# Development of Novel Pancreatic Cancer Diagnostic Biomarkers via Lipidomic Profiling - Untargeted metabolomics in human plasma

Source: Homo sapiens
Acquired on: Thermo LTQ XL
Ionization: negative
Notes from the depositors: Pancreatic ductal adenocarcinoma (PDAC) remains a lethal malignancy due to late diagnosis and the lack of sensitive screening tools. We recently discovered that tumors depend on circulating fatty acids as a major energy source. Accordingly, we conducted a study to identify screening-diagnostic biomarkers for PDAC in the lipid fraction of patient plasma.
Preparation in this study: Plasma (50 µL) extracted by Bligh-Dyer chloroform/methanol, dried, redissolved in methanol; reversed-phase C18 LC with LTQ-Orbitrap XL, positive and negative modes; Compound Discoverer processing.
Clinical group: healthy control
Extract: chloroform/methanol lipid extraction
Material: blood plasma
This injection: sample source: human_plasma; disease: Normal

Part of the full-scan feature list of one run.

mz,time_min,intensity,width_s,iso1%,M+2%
89.0,0.64,4.5e4,7,-,-
384.9,0.68,9.3e4,39,-,-
91.0,0.90,5.9e5,2,-,-
91.0,0.96,6.3e5,2,-,-
157.0,0.96,7.4e4,48,-,-
160.8,1.11,6.5e5,4,-,-
197.8,1.11,2.7e5,2,-,-
154.9,1.11,2.2e5,2,-,-
195.8,1.11,2.0e5,2,-,-
164.9,1.11,1.9e5,4,-,-
150.9,1.15,1.3e6,4,-,-
152.9,1.15,1.3e6,4,-,-
154.9,1.15,4.0e5,4,-,-
215.0,1.16,2.7e6,8,-,-
268.8,1.16,8.9e5,4,-,-
217.0,1.16,8.5e5,8,-,-
210.8,1.16,7.8e5,4,-,-
208.8,1.16,5.9e5,4,-,-
270.8,1.16,5.4e5,6,-,-
266.8,1.16,5.4e5,6,-,-
212.8,1.16,3.5e5,5,-,-
167.0,1.16,2.6e5,3,-,-
94.9,1.18,1.3e6,6,-,-
92.9,1.18,1.2e6,8,-,-
269.1,1.20,5.6e5,15,-,-
91.0,1.21,5.6e5,7,-,-
218.9,1.21,2.5e5,5,-,-
220.9,1.21,2.4e5,4,-,-
209.1,1.22,3.4e5,10,-,-
179.1,1.23,9.6e5,11,-,-
103.0,1.26,1.8e6,11,-,-
105.0,1.26,6.4e5,11,-,-
170.9,1.26,4.3e5,10,-,-
228.9,1.26,3.4e5,10,-,-
230.9,1.26,2.0e5,4,-,-
113.0,1.30,2.8e6,10,-,-
225.1,1.30,8.0e5,8,-,-
238.9,1.30,4.4e5,9,-,-
129.0,1.30,2.9e5,7,-,-
306.9,1.31,2.0e5,5,-,-
157.0,1.33,9.1e5,9,-,-
181.0,1.33,5.6e5,8,-,-
249.0,1.33,4.5e5,7,-,-
420.2,1.37,2.4e5,3,-,-
147.0,1.40,8.4e5,9,-,-
89.0,1.40,6.5e5,14,-,-
201.0,1.40,3.5e5,6,-,-
149.0,1.40,2.8e5,5,-,-
103.0,1.40,2.3e5,3,-,-
464.3,1.40,2.3e5,2,-,-
167.0,1.41,3.4e5,8,-,-
187.0,1.41,3.0e5,3,-,-
210.8,1.43,1.8e5,17,-,-
150.9,1.44,3.2e5,18,-,-
208.8,1.44,1.3e5,9,-,-
152.9,1.45,3.0e5,18,-,-
108.9,1.46,1.6e5,6,-,-
129.1,1.49,4.8e5,5,-,-
160.8,1.50,7.8e5,21,-,-
164.8,1.51,2.5e5,22,-,-
162.8,1.61,7.6e5,21,-,-
91.0,1.61,5.8e5,5,-,-
197.8,1.61,4.2e5,21,-,-
195.8,1.61,3.4e5,20,-,-
138.0,1.61,2.2e5,6,-,-
199.8,1.61,2.0e5,19,-,-
154.9,1.63,1.2e5,8,-,-
257.8,1.73,1.7e5,15,-,-
255.8,1.73,1.6e5,16,-,-
219.8,1.73,1.4e5,16,-,-
154.9,1.73,1.2e5,8,-,-
410.2,1.85,2.6e6,17,23,-
412.2,1.85,8.2e5,17,22,-
420.2,1.89,4.7e6,11,23,-
374.2,1.89,6.1e5,11,22,-
422.3,1.92,1.3e5,9,-,-
437.2,1.92,1.3e5,8,-,-
239.1,1.94,2.5e5,8,-,-
344.0,2.01,1.0e5,50,-,-
255.8,2.01,9.8e4,5,-,-
257.8,2.01,9.1e4,4,-,-
152.9,2.06,1.2e5,25,-,-
150.9,2.09,1.2e5,27,-,-
160.9,2.09,9.1e4,11,-,-
154.9,2.12,8.6e4,26,-,-
329.2,2.22,1.2e5,7,-,-
191.1,2.23,6.4e5,7,12,-
293.2,2.23,6.1e5,8,17,-
89.0,2.23,1.0e5,32,-,-
160.9,2.32,8.5e4,17,-,-
119.9,2.34,5.2e4,4,-,-
91.0,2.37,7.6e5,2,-,-
170.9,2.37,2.1e5,48,-,-
164.9,2.37,2.0e5,66,-,-
213.0,2.37,1.5e5,62,-,-
329.2,2.37,1.1e5,7,-,-
232.9,2.37,1.0e5,47,-,-
228.9,2.37,9.3e4,45,-,-
390.2,2.37,8.0e4,3,-,-
155.0,2.39,5.3e4,5,-,-
